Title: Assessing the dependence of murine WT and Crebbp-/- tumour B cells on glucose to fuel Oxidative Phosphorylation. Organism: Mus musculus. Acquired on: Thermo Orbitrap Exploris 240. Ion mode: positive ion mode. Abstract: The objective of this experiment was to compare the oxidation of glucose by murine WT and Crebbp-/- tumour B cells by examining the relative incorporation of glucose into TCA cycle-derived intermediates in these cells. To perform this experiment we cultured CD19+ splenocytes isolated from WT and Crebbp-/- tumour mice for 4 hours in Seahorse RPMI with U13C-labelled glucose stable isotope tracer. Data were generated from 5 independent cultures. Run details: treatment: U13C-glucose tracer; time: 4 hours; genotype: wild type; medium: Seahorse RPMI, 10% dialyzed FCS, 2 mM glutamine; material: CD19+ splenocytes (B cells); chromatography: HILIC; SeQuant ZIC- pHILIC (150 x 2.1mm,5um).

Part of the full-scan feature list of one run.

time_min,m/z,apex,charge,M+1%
8.32,85.076,4.6e4,-,-
8.34,446.169,2.0e5,-,-
8.34,656.253,1.5e5,-,-
8.34,228.037,9.0e4,-,-
8.34,325.610,8.7e4,-,-
8.34,184.108,7.5e4,-,-
8.34,491.157,6.1e4,-,-
8.34,193.141,4.4e4,-,-
8.34,237.185,4.0e4,-,-
8.35,417.143,3.5e5,-,-
8.35,184.078,2.7e5,-,-
8.35,389.121,1.4e5,-,-
8.35,311.599,9.4e4,-,-
8.35,495.121,7.6e4,-,-
8.35,513.139,6.2e4,-,-
8.35,606.249,6.0e4,-,-
8.35,182.190,5.4e4,-,-
8.35,587.750,5.3e4,-,-
8.35,191.111,5.0e4,-,-
8.35,266.102,4.7e4,-,-
8.35,139.050,4.7e4,-,-
8.35,531.137,4.4e4,-,-
8.35,438.179,4.1e4,-,-
8.37,284.033,3.0e5,-,-
8.37,427.106,2.3e5,-,-
8.37,222.029,1.4e5,-,-
8.37,377.151,6.3e4,-,-
8.37,366.025,5.8e4,-,-
8.37,299.258,5.8e4,-,-
8.37,179.064,4.2e4,-,-
8.39,473.139,2.8e5,1,15
8.39,185.071,1.6e5,-,-
8.39,855.942,7.3e4,-,-
8.39,425.045,6.1e4,-,-
8.39,431.154,4.9e4,-,-
8.39,213.185,4.6e4,-,-
8.39,449.088,4.5e4,-,-
8.39,226.995,4.5e4,-,-
8.39,181.122,4.4e4,-,-
8.39,197.154,4.3e4,-,-
8.40,339.093,1.8e5,-,-
8.40,263.050,1.5e5,-,-
8.40,86.097,6.6e4,-,-
8.40,156.042,6.3e4,-,-
8.40,465.984,5.8e4,-,-
8.40,125.000,4.9e4,-,-
8.40,228.232,4.8e4,-,-
8.40,236.128,4.5e4,-,-
8.40,551.116,4.0e4,-,-
8.42,340.028,3.7e5,1,15
8.42,162.076,2.4e5,-,-
8.42,361.075,2.0e5,-,-
8.42,488.096,1.1e5,-,-
8.42,176.103,8.8e4,-,-
8.42,206.139,6.3e4,-,-
8.42,482.405,5.0e4,-,-
8.42,355.058,4.4e4,-,-
8.42,304.032,4.3e4,-,-
8.42,447.170,4.0e4,-,-
8.43,345.133,1.2e5,-,-
8.43,422.089,1.0e5,-,-
8.43,516.117,9.4e4,1,29
8.45,178.009,7.0e5,-,-
8.45,438.067,2.3e5,1,19
8.45,311.034,1.1e5,-,-
8.45,460.049,8.2e4,-,-
8.45,289.064,7.8e4,-,-
8.45,193.983,6.6e4,-,-
8.45,80.037,5.5e4,-,-
8.45,516.256,5.4e4,-,-
8.45,314.269,5.2e4,-,-
8.46,116.034,4.5e5,-,-
8.46,305.029,4.1e5,1,11
8.46,74.024,1.8e5,-,-
8.46,156.027,1.6e5,-,-
8.46,212.023,1.6e5,-,-
8.46,289.052,1.4e5,-,-
8.46,538.099,5.8e4,-,-
8.46,311.046,5.2e4,-,-
8.46,500.140,5.1e4,-,-
8.46,265.118,5.1e4,-,-
8.46,239.149,5.1e4,-,-
8.46,158.154,5.0e4,-,-
8.48,137.055,1.4e5,-,-
8.48,154.086,5.1e4,-,-
8.48,315.123,4.3e4,-,-
8.48,482.031,4.3e4,-,-
8.48,384.115,4.2e4,-,-
8.49,333.028,1.4e5,-,-
8.49,179.012,5.3e4,-,-
8.49,367.115,4.3e4,-,-
8.51,389.097,2.6e5,1,15
8.51,213.018,1.4e5,-,-
8.51,383.080,8.1e4,-,-
8.51,197.041,6.8e4,-,-
8.51,367.102,6.6e4,-,-
8.51,297.588,6.0e4,-,-
8.51,225.185,4.3e4,-,-
8.52,336.140,1.8e5,-,-
8.52,245.113,1.1e5,-,-
8.52,411.078,6.0e4,-,-
8.52,254.045,4.7e4,-,-
8.54,358.122,2.6e5,1,15
8.54,235.000,8.4e4,-,-
8.54,199.991,7.7e4,-,-
8.56,209.069,5.7e4,-,-
8.57,161.107,6.1e5,-,-
8.57,219.023,4.7e4,-,-
8.59,450.158,6.3e4,-,-
8.59,245.074,5.9e4,-,-
8.60,213.101,1.1e5,-,-
8.60,174.112,4.6e4,-,-
8.62,261.121,1.2e5,-,-
8.62,355.011,5.5e4,-,-
8.63,95.061,8.7e5,-,-
8.63,434.039,5.9e4,-,-
8.65,212.101,3.2e5,-,-
8.65,100.078,4.0e4,-,-
8.66,511.733,5.4e4,-,-
8.66,212.139,5.0e4,-,-
8.68,291.069,1.4e5,-,-
8.68,489.115,1.1e5,-,-
8.68,205.082,7.2e4,-,-
8.68,235.077,5.0e4,-,-
8.70,405.200,4.8e5,1,24
8.70,410.179,4.5e4,-,-
8.70,185.117,4.3e4,-,-
8.71,193.095,1.8e5,-,-
8.71,588.234,6.6e4,-,-
8.71,560.079,5.9e4,-,-
8.71,565.096,4.5e4,-,-
8.74,97.991,1.9e5,-,-
8.74,231.098,1.9e5,1,12
8.74,406.189,1.7e5,-,-
8.74,290.035,1.1e5,-,-
8.76,212.099,6.2e5,-,-
8.76,404.161,1.6e5,-,-
8.76,123.040,1.1e5,-,-
8.76,397.184,9.4e4,-,-
8.76,400.887,6.4e4,-,-
8.77,399.145,8.4e5,1,20
8.79,377.146,1.2e5,-,-
8.79,96.957,6.7e4,-,-
8.79,582.273,5.3e4,-,-
8.79,600.284,4.6e4,-,-
8.81,194.085,7.7e5,-,-
8.81,406.691,6.4e4,-,-
8.81,405.165,4.2e4,-,-
8.82,325.043,5.7e4,-,-
8.82,301.081,4.1e4,-,-
8.84,263.013,1.5e5,-,-
8.84,613.106,9.6e4,-,-
8.84,619.126,7.9e4,-,-
8.84,652.053,4.1e4,-,-
8.85,241.031,5.6e5,1,9
8.85,608.089,1.9e5,1,23
8.85,614.109,1.9e5,1,21
8.85,630.071,8.4e4,-,-
8.85,636.092,7.9e4,-,-
8.85,641.108,4.8e4,-,-
8.87,212.044,1.0e5,-,-
8.87,178.144,8.2e4,-,-
8.87,372.190,6.4e4,-,-
8.87,202.922,5.3e4,-,-
8.87,631.136,5.1e4,-,-
8.87,137.984,4.5e4,-,-
8.87,284.995,4.1e4,-,-
8.87,114.066,4.0e4,-,-
8.88,166.975,6.5e4,-,-
8.88,502.728,4.8e4,-,-
8.90,139.018,1.7e5,-,-
8.90,162.929,8.1e4,-,-
8.90,350.327,4.9e4,-,-
8.92,159.088,1.8e5,-,-
8.92,335.158,7.2e4,-,-
8.92,296.052,5.0e4,-,-
8.93,241.049,1.5e5,-,-
8.93,275.091,8.0e4,-,-
8.93,263.031,5.8e4,-,-
8.93,274.057,5.7e4,-,-
8.95,194.085,7.0e5,-,-
8.95,128.954,1.2e5,-,-
8.95,256.059,9.4e4,-,-
8.95,472.001,8.7e4,-,-
8.95,212.033,8.3e4,-,-
8.96,450.019,2.9e5,-,-
8.96,92.071,1.0e5,-,-
8.96,455.035,7.4e4,-,-
8.96,661.107,5.5e4,-,-
8.98,506.014,5.5e4,-,-
8.99,433.054,2.5e5,1,21
8.99,203.052,4.0e4,-,-
9.01,103.087,2.7e5,-,-
9.01,85.076,2.0e5,-,-
9.01,101.071,1.0e5,-,-
9.01,207.972,6.1e4,-,-
9.01,227.139,4.3e4,-,-
9.03,185.990,3.2e5,-,-
9.03,397.078,8.0e4,-,-
9.03,421.174,6.5e4,-,-
